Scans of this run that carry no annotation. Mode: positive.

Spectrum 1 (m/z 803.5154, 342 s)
[203.1429,2]
[204.1464,2]
[219.1743,100]
[220.1777,78]
[221.1805,19]
[413.2657,1]
[730.4670,3]
[786.5298,28]
[800.9866,1]

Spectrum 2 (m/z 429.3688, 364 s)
[163.1089,5]
[165.0911,65]
[177.0974,2]
[401.3299,10]
[412.3608,24]
[429.3720,100]

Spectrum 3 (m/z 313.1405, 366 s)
[59.0681,2]
[65.0394,1]
[74.0601,3]
[91.0546,83]
[121.0272,7]
[149.0217,100]
[205.0872,14]
[239.0647,4]
[239.0739,1]
[269.0371,5]
[294.8533,1]
[296.1919,8]
[296.2144,1]
[313.1397,23]

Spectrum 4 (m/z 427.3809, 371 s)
[57.0718,6]
[59.0621,86]
[59.0710,15]
[121.1006,9]
[165.0923,29]
[185.1179,30]
[289.9378,18]
[368.3764,31]
[368.4011,26]
[374.3535,5]
[410.3990,16]
[410.4156,5]
[427.3747,100]

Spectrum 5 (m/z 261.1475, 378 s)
[98.9750,100]
[99.9778,20]
[111.0434,9]
[139.9999,5]
[141.0105,44]
[158.9911,11]
[159.0004,11]
[159.0212,11]
[159.0346,7]
[159.9937,34]
[160.0001,11]
[160.0352,26]
[177.0013,20]
[201.0204,13]

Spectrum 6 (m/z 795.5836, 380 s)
[102.0550,1]
[184.0729,2]
[262.0518,5]
[579.5325,100]
[606.5366,2]
[606.5627,1]
[700.2682,1]
[778.5149,2]
[778.5588,12]
[795.5733,28]

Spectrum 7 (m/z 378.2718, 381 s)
[118.9225,3]
[162.9460,11]
[184.0724,4]
[222.0205,5]
[256.9619,15]
[257.9664,37]
[264.2669,24]
[274.9640,16]
[313.0461,4]
[318.0275,4]
[326.2422,4]
[369.2669,26]
[369.2884,6]
[378.2755,100]

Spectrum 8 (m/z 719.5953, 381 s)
[124.9997,1]
[184.0732,39]
[185.0760,12]
[186.0768,5]
[701.5773,1]
[719.5928,100]

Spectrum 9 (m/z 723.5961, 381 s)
[171.0763,1]
[219.1714,1]
[360.2611,1]
[364.2582,1]
[516.4968,1]
[534.5339,1]
[540.5300,11]
[664.5238,32]
[664.6501,1]
[667.3422,1]
[723.5962,100]

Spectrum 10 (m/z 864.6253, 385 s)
[184.0733,11]
[679.5622,23]
[736.5773,1]
[761.4285,3]
[804.4789,13]
[806.5684,100]

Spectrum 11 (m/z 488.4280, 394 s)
[59.0618,5]
[164.0812,6]
[165.0894,14]
[321.3163,4]
[327.2418,1]
[359.2002,6]
[411.3919,2]
[428.2542,1]
[430.3817,100]
[433.7863,1]
[437.4714,1]
[471.3136,1]
[471.3378,6]
[488.4258,28]

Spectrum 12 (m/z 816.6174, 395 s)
[184.0733,18]
[631.5679,3]
[675.5360,6]
[757.5161,1]
[758.5676,100]

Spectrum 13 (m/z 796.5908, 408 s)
[184.0731,14]
[607.5615,12]
[655.5634,1]
[701.2670,1]
[737.4180,1]
[737.4550,2]
[779.5707,1]
[794.0402,1]
[796.5807,100]

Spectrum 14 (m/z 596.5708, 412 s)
[59.0633,23]
[88.1165,2]
[149.1340,4]
[165.0883,3]
[179.1002,2]
[183.0982,2]
[192.1381,3]
[207.1039,5]
[225.1048,2]
[253.1054,7]
[453.3943,12]
[523.3973,11]
[579.4612,5]
[596.5672,100]

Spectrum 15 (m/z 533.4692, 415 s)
[59.0612,64]
[143.0172,9]
[143.1202,28]
[516.4011,61]
[533.4614,100]

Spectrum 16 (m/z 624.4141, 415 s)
[59.0631,3]
[383.1449,6]
[439.2080,24]
[495.2620,39]
[551.2789,2]
[551.3207,39]
[571.5135,1]
[607.2516,4]
[607.3792,100]
[607.4343,3]
[624.4131,14]

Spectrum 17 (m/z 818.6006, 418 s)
[184.0725,21]
[633.5786,1]
[677.5445,15]
[759.5121,2]
[760.5804,100]
[818.5974,77]

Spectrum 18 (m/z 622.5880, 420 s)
[59.0621,27]
[59.0867,1]
[262.2544,3]
[391.2931,1]
[471.4571,2]
[510.1953,2]
[527.2079,5]
[539.2543,3]
[546.5214,2]
[557.2623,5]
[564.4658,6]
[564.5419,1]
[605.4359,2]
[622.5848,100]

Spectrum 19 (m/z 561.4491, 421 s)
[57.0745,2]
[151.0356,2]
[179.1081,1]
[189.1268,2]
[207.1001,5]
[225.1137,5]
[231.1408,3]
[235.0961,3]
[245.1460,1]
[249.1451,3]
[263.1581,3]
[291.1612,11]
[477.3881,10]
[561.4507,100]

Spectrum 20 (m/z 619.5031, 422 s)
[59.0619,29]
[59.0840,1]
[619.5033,100]

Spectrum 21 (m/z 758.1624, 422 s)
[86.0997,2]
[124.9999,4]
[146.9798,4]
[184.0734,100]
[185.0747,2]
[575.4540,1]
[698.4572,3]
[699.4641,2]
[735.5480,3]
[735.5824,3]
[753.5631,1]
[755.6063,1]

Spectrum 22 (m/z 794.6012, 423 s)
[184.0734,16]
[367.3196,1]
[652.5342,1]
[653.5471,46]
[792.0686,1]
[794.5934,100]

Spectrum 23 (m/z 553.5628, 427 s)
[252.2683,6]
[253.2722,5]
[264.2686,56]
[265.2722,60]
[270.2794,1]
[271.2831,1]
[282.2789,8]
[283.2827,9]
[505.5168,4]
[517.5164,15]
[535.5262,100]

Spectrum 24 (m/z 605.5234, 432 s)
[215.1449,16]
[223.0521,32]
[241.0602,10]
[243.1770,8]
[271.2046,32]
[279.1143,100]
[297.1222,11]
[305.0327,9]
[335.1779,67]
[343.0871,14]
[361.0958,11]
[493.1906,10]
[549.2495,16]
[605.5173,11]

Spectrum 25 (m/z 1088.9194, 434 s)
[537.3925,100]
[574.5135,22]
[1088.9100,47]

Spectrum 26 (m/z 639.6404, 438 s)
[88.1130,58]
[223.0583,1]
[252.2683,2]
[264.2661,9]
[271.2180,2]
[509.1756,4]
[510.1759,2]
[534.5226,21]
[552.5189,3]
[552.5387,7]
[566.2371,1]
[622.3137,18]
[622.3837,5]
[639.6356,100]

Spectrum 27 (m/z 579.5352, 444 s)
[57.0722,1]
[71.0860,1]
[95.0854,1]
[207.1011,1]
[235.0980,1]
[253.2503,2]
[263.1621,2]
[264.1689,2]
[478.3936,2]
[506.3909,1]
[533.4600,3]
[534.4589,55]
[562.4545,19]
[579.5311,100]

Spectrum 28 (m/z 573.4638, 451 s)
[59.0625,34]
[182.1901,1]
[286.2363,1]
[299.2547,1]
[300.2617,2]
[313.2781,2]
[314.2735,2]
[328.2982,1]
[356.2876,1]
[403.2374,1]
[459.2961,2]
[538.4756,9]
[538.5020,5]
[573.4653,100]

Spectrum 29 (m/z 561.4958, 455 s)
[59.0619,100]
[59.0738,13]
[171.1498,15]
[207.0988,8]
[249.1448,36]
[263.1641,18]
[291.1631,49]
[477.3964,25]

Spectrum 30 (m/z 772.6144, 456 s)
[184.0726,20]
[185.0776,1]
[414.2648,1]
[599.5021,1]
[631.5621,15]
[685.4349,1]
[760.5807,1]
[762.5938,6]
[762.6096,2]
[763.5674,2]
[763.6049,5]
[764.5942,8]
[765.5895,1]
[772.6093,100]

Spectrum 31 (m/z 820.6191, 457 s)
[184.0726,22]
[679.5611,2]
[762.5972,100]
[820.6235,56]

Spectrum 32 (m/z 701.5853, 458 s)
[59.0622,21]
[184.0750,7]
[439.1904,4]
[586.5209,7]
[701.5784,100]

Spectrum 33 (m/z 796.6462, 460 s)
[184.0733,100]
[655.5647,83]
[784.5845,15]
[785.5815,6]

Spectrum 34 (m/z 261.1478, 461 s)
[54.9866,7]
[71.9536,6]
[98.9750,100]
[99.9781,37]
[117.9839,11]
[140.0028,33]
[141.0019,14]
[141.0434,12]
[158.9966,23]
[159.0359,30]
[159.9894,11]
[160.0031,26]
[160.0355,40]
[200.0638,24]

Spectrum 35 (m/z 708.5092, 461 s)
[59.0620,1]
[88.1116,1]
[383.1403,1]
[439.2041,3]
[495.2625,14]
[551.3270,17]
[593.5107,1]
[607.3887,27]
[663.4512,46]
[667.2029,1]
[667.2504,3]
[691.4769,1]
[708.5089,100]

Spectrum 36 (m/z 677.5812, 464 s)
[59.0619,18]
[286.3105,2]
[287.3228,2]
[548.4196,2]
[558.1674,5]
[558.1796,1]
[579.5112,2]
[579.5353,7]
[615.2198,2]
[616.1882,4]
[617.1758,100]
[617.2194,1]
[660.5523,3]
[677.5842,68]

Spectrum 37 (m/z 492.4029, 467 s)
[60.0830,2]
[88.1121,1]
[102.1279,100]
[221.1211,1]
[251.0469,8]
[307.1081,13]
[354.9927,1]
[363.1717,27]
[368.9960,1]
[399.0607,1]
[419.2325,21]
[475.1765,3]
[475.2969,38]
[492.4006,28]

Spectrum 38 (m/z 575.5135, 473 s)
[59.0617,16]
[81.0700,1]
[119.0873,1]
[161.0979,2]
[185.1637,1]
[413.3546,1]
[515.4510,1]
[575.5146,100]

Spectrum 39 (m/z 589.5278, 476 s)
[59.0622,100]
[283.2689,23]
[413.2626,46]
[572.5184,11]
[572.5589,11]

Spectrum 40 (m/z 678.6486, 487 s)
[59.0626,18]
[88.1128,3]
[184.0722,1]
[413.3122,7]
[563.5350,26]
[580.5510,2]
[617.1826,8]
[618.1654,4]
[661.4483,4]
[661.6625,4]
[668.5436,6]
[678.6457,100]

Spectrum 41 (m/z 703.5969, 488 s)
[59.0615,26]
[59.0690,5]
[153.0491,6]
[173.0733,6]
[184.0722,100]

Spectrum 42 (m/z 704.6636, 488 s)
[59.0628,24]
[184.0738,26]
[185.0750,6]
[311.2967,8]
[644.4206,25]
[704.6627,100]

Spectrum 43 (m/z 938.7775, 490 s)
[113.1327,2]
[149.0231,17]
[149.0592,2]
[167.0336,5]
[167.0699,3]
[261.1482,4]
[279.1590,8]
[391.2831,100]
[408.3107,4]
[419.3510,21]
[475.4136,36]
[531.4729,6]
[548.5012,52]
[938.7752,20]

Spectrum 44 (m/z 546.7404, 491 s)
[133.0869,12]
[147.0474,15]
[151.0965,100]
[177.1152,16]
[248.1748,19]
[370.7956,23]
[385.2674,12]
[419.3531,18]
[426.8167,19]
[468.8522,19]
[475.4000,39]
[529.3509,32]
[529.4574,21]
[529.4753,7]

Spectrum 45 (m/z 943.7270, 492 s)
[301.1384,1]
[413.2660,100]
[553.4592,29]
[943.7247,52]

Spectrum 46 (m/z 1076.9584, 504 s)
[149.0600,3]
[167.0694,4]
[259.1682,1]
[419.3501,30]
[473.3961,1]
[475.4148,68]
[529.4624,28]
[531.4756,13]
[546.4953,2]
[548.5021,100]
[554.4547,1]
[1059.8818,1]
[1059.9170,1]
[1076.9482,19]

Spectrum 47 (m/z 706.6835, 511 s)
[59.0630,12]
[88.1180,1]
[184.0701,1]
[315.1639,1]
[328.0353,2]
[591.5431,1]
[629.5453,2]
[630.6089,1]
[630.6216,2]
[630.6453,1]
[647.5479,5]
[671.6682,1]
[689.5968,1]
[706.6807,100]

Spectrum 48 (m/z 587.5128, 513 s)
[59.0628,34]
[177.1054,1]
[552.5050,9]
[570.4158,2]
[587.5106,100]

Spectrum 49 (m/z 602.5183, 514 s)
[88.1131,65]
[93.0728,2]
[165.1199,3]
[191.1492,3]
[212.1173,36]
[212.1447,4]
[301.2137,14]
[440.3859,5]
[483.3649,5]
[500.1636,6]
[514.2058,3]
[542.0878,3]
[567.5308,3]
[602.5198,100]

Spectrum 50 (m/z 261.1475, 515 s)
[71.9537,8]
[98.9741,100]
[99.9774,26]
[141.0051,10]
[158.9949,35]
[159.0013,19]
[159.0068,8]
[159.0237,8]
[160.0028,23]
[160.0323,13]
[177.0426,35]
[200.0629,14]
[200.9982,14]
[219.0558,10]

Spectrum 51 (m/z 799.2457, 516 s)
[59.0616,8]
[71.0861,1]
[149.0228,4]
[150.0266,1]
[167.0309,2]
[167.0450,1]
[168.0361,1]
[184.0742,1]
[280.1601,2]
[391.2808,15]
[392.2860,12]
[799.2465,100]

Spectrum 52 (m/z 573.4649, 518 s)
[59.0636,29]
[182.1940,2]
[183.1125,4]
[384.3065,7]
[384.3273,5]
[453.1646,2]
[538.4797,8]
[573.4621,100]

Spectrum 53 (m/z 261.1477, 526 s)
[98.9754,100]
[99.9785,27]
[116.9822,7]
[140.0002,23]
[141.0052,20]
[158.9964,29]
[159.0347,26]
[159.9999,40]
[160.0354,17]
[177.0025,6]
[200.0235,8]
[201.0252,12]
[201.0599,8]
[220.0625,7]

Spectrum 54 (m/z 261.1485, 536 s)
[54.9902,7]
[98.9757,100]
[99.0063,5]
[99.9776,22]
[140.0010,18]
[141.0032,22]
[158.9964,29]
[159.0295,11]
[159.0416,8]
[159.9975,28]
[160.0364,24]
[201.0618,6]
[219.0139,6]
[220.0626,9]

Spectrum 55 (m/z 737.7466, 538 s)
[88.1127,16]
[179.0006,4]
[179.9964,5]
[264.2685,4]
[449.2991,3]
[579.5334,3]
[632.6352,8]
[650.6351,9]
[702.5590,14]
[702.5983,5]
[720.5267,4]
[720.5557,4]
[720.5848,6]
[737.7432,100]

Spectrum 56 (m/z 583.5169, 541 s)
[59.0624,76]
[81.0712,2]
[95.0844,2]
[119.0833,2]
[177.1619,5]
[269.2257,48]
[281.2509,5]
[282.2531,8]
[309.2751,14]
[310.2848,17]
[548.5634,13]
[566.5536,14]
[566.5934,5]
[583.5137,100]

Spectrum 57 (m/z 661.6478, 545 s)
[346.3365,9]
[360.3513,8]
[554.7801,1]
[626.6097,100]
[643.6102,1]
[644.6268,3]
[661.6406,21]

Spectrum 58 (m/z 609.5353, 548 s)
[59.0620,70]
[88.1143,12]
[95.0890,3]
[102.1264,3]
[269.2263,97]
[317.1012,11]
[489.2242,3]
[489.2585,3]
[560.5607,5]
[574.6035,8]
[591.6146,5]
[592.5812,13]
[592.6068,42]
[609.5411,100]

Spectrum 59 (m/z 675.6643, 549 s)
[360.3511,29]
[640.6251,100]
[658.6373,3]
[675.6619,13]

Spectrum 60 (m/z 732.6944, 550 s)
[74.0974,3]
[88.1122,15]
[184.0721,6]
[337.2381,3]
[342.2675,1]
[373.2735,1]
[594.7512,1]
[680.5988,2]
[680.6221,3]
[696.5798,5]
[697.6238,2]
[700.6335,1]
[715.5942,3]
[732.6933,100]

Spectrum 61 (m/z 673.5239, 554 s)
[358.3385,20]
[638.6100,100]
[664.6120,2]
[664.6456,2]
[673.5259,3]

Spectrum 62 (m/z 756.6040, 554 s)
[337.2422,22]
[355.2535,4]
[360.3483,1]
[365.1335,1]
[397.2924,2]
[416.3053,1]
[427.3200,1]
[636.5258,1]
[696.5813,38]
[697.6060,1]
[714.5601,1]
[714.5834,2]
[726.6103,1]
[756.6047,100]

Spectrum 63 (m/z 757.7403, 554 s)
[100.1132,22]
[337.2394,33]
[338.2444,25]
[355.2514,6]
[356.2531,11]
[398.2991,5]
[416.3128,6]
[417.3099,4]
[696.5848,23]
[697.5855,100]
[715.6046,5]
[722.6230,5]
[726.5981,7]
[757.7337,59]

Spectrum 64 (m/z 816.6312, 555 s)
[184.0738,9]
[185.0783,1]
[337.2418,10]
[355.2480,2]
[397.2931,2]
[696.5828,29]
[697.5964,1]
[714.5956,2]
[756.6046,100]
[757.6071,5]
[774.6132,1]
[816.6248,5]

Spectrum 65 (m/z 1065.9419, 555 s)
[113.1328,1]
[149.0236,14]
[167.0338,4]
[261.1488,4]
[279.1589,7]
[360.3528,5]
[391.2846,100]
[392.2863,1]
[408.3125,4]
[640.6279,74]
[658.6366,3]
[675.6635,28]
[1065.9376,25]

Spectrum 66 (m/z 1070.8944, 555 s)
[301.1403,1]
[413.2660,94]
[663.4507,2]
[679.6140,2]
[680.6200,100]
[1070.8953,76]

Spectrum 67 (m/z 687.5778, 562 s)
[59.0627,11]
[149.0200,3]
[269.2274,21]
[319.2262,4]
[338.3448,6]
[350.3406,10]
[356.0722,3]
[369.3505,9]
[391.2885,2]
[392.2873,6]
[431.3805,2]
[652.6298,3]
[669.6895,3]
[687.5703,100]

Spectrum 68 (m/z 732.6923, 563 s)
[74.0974,4]
[75.1027,1]
[88.1125,11]
[184.0723,6]
[337.2434,5]
[355.2551,1]
[367.3206,2]
[565.5533,1]
[645.6143,1]
[696.5425,3]
[696.5919,8]
[697.6865,1]
[714.7177,1]
[732.6974,100]

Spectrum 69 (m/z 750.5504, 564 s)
[88.1132,15]
[163.0749,6]
[343.1520,6]
[360.1704,3]
[453.3969,3]
[477.3931,4]
[479.4102,3]
[491.4148,2]
[493.4075,3]
[575.4926,2]
[664.6377,3]
[715.5808,2]
[732.7376,2]
[750.5552,100]

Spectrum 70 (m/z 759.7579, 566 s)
[60.0829,2]
[102.1278,100]
[184.0746,19]
[185.0765,2]
[337.2395,6]
[355.2473,3]
[680.5823,2]
[680.6199,26]
[696.5723,5]
[696.5959,3]
[699.4509,2]
[724.6965,2]
[729.5983,5]
[759.7549,75]

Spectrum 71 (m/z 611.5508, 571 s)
[59.0627,33]
[269.2267,30]
[309.2820,12]
[310.2834,5]
[337.3013,2]
[337.3150,5]
[338.3091,9]
[355.0767,6]
[356.0652,2]
[473.3423,2]
[576.5148,4]
[594.5460,5]
[594.5956,8]
[611.5526,100]

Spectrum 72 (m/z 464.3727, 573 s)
[74.0976,92]
[88.1137,12]
[149.0255,13]
[171.1364,13]
[223.0630,5]
[327.0474,6]
[341.0216,6]
[343.0143,10]
[429.0965,9]
[429.3133,8]
[431.0876,9]
[447.1135,13]
[447.3631,9]
[464.3766,100]

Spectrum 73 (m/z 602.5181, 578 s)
[88.1128,100]
[212.1143,30]
[413.2927,5]

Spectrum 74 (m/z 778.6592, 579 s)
[193.0171,3]
[209.0133,4]
[221.0486,17]
[237.0407,10]
[239.0535,4]
[461.2897,5]
[473.3289,26]
[491.3365,16]
[713.5652,4]
[725.6128,6]
[743.6207,100]
[760.6533,5]
[761.6273,22]
[778.6542,82]

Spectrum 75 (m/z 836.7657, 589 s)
[88.1130,29]
[165.0921,6]
[184.0726,11]
[533.7487,8]
[549.4716,6]
[577.5088,24]
[651.5447,14]
[653.6129,8]
[716.4655,9]
[735.5501,7]
[777.5980,14]
[801.7554,8]
[801.8011,7]
[836.7726,100]

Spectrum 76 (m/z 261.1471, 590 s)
[98.9767,100]
[99.9787,16]
[140.0014,34]
[141.0043,11]
[158.9932,21]
[159.0291,26]
[159.9861,5]
[160.0005,17]
[160.0307,2]
[160.0406,7]
[177.0085,3]
[178.0437,19]
[201.0610,5]
[220.0520,8]

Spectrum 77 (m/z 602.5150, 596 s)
[59.0630,1]
[59.0733,1]
[88.1127,57]
[102.1242,3]
[195.1159,1]
[212.1172,24]
[284.9623,2]
[427.2941,5]
[482.2283,2]
[483.3637,10]
[525.2261,6]
[537.2612,3]
[585.5425,8]
[602.5172,100]

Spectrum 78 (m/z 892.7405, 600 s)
[323.0965,24]
[575.3784,27]
[591.3724,10]
[591.5006,7]
[593.3937,10]
[619.5295,5]
[707.6038,3]
[815.6592,5]
[827.6519,79]
[845.6705,37]
[849.6729,4]
[857.7065,62]
[875.7230,33]
[892.7462,100]

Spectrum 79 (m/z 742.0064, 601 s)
[496.4464,1]
[576.8459,1]
[577.8502,25]
[659.9286,10]
[706.6781,1]
[742.0016,100]

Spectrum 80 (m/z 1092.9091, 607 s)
[245.0798,9]
[407.2561,3]
[451.2471,16]
[479.2401,5]
[491.3134,10]
[497.3622,7]
[703.5292,12]
[761.5921,6]
[767.6606,4]
[787.5852,35]
[973.8190,19]
[1027.8319,8]
[1057.8708,47]
[1092.9100,100]

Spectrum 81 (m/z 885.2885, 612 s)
[579.8172,2]
[580.8276,36]
[581.8324,23]
[582.8359,1]
[611.8759,2]
[612.8824,21]
[613.8901,9]
[614.8917,1]
[877.7226,3]
[885.2852,100]

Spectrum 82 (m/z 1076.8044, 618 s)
[184.0729,17]
[351.1949,16]
[395.1861,9]
[435.2528,12]
[451.2474,18]
[452.2511,10]
[491.3131,100]
[492.3176,81]
[704.5313,12]
[762.6093,15]
[787.5837,20]
[788.5865,62]
[789.5876,12]
[1058.8750,47]

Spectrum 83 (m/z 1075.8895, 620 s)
[351.1949,5]
[395.1842,4]
[435.2509,4]
[451.2458,6]
[479.2413,7]
[480.2464,4]
[491.3136,39]
[535.3040,4]
[761.6031,4]
[787.5811,23]
[788.5867,23]
[1057.8717,10]
[1058.8756,5]
[1075.8865,100]

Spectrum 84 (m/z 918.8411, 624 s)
[612.8829,10]
[613.8861,100]
[614.8925,25]
[615.8964,2]

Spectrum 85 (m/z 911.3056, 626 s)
[603.5288,1]
[605.8389,2]
[606.8448,20]
[607.8499,26]
[608.8575,21]
[609.8663,18]
[610.8698,13]
[611.8774,10]
[612.8867,5]
[613.8920,2]
[911.3052,100]

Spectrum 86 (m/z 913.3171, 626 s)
[607.8490,4]
[608.8585,34]
[609.8649,38]
[610.8710,32]
[611.8770,22]
[612.8842,14]
[613.8892,5]
[614.8947,1]
[910.4106,1]
[913.3159,100]

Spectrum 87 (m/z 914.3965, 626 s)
[608.8599,9]
[609.8649,91]
[610.8715,100]
[611.8775,78]
[612.8839,46]
[613.8898,20]
[614.8930,3]
[911.3939,1]

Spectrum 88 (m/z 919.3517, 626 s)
[612.8855,8]
[613.8876,62]
[614.8910,82]
[615.8988,12]
[916.4115,2]
[919.3452,100]

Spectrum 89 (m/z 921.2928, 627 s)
[612.8810,1]
[613.8889,3]
[614.8916,8]
[615.8967,12]
[616.8997,11]
[632.8528,1]
[633.8617,1]
[921.2960,100]

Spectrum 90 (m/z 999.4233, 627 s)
[60.0837,1]
[100.1140,1]
[102.1282,17]
[103.1319,1]
[612.8854,1]
[613.8859,8]
[652.5463,1]
[669.8350,1]
[917.2453,1]
[917.2685,1]
[917.2866,1]
[938.2246,1]
[938.2599,1]
[999.4202,100]

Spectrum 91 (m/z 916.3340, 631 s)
[610.8704,8]
[611.8754,67]
[612.8823,62]
[613.8887,28]
[614.8925,3]
[913.4041,1]
[916.3308,100]

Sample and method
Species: Homo sapiens
Run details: clinical group: control; material: subretinal fluid
Data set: Metabolomics Workbench ST000669 - GNPS - Characterization of Retinal Exudates in Coats Disease - lipid profile
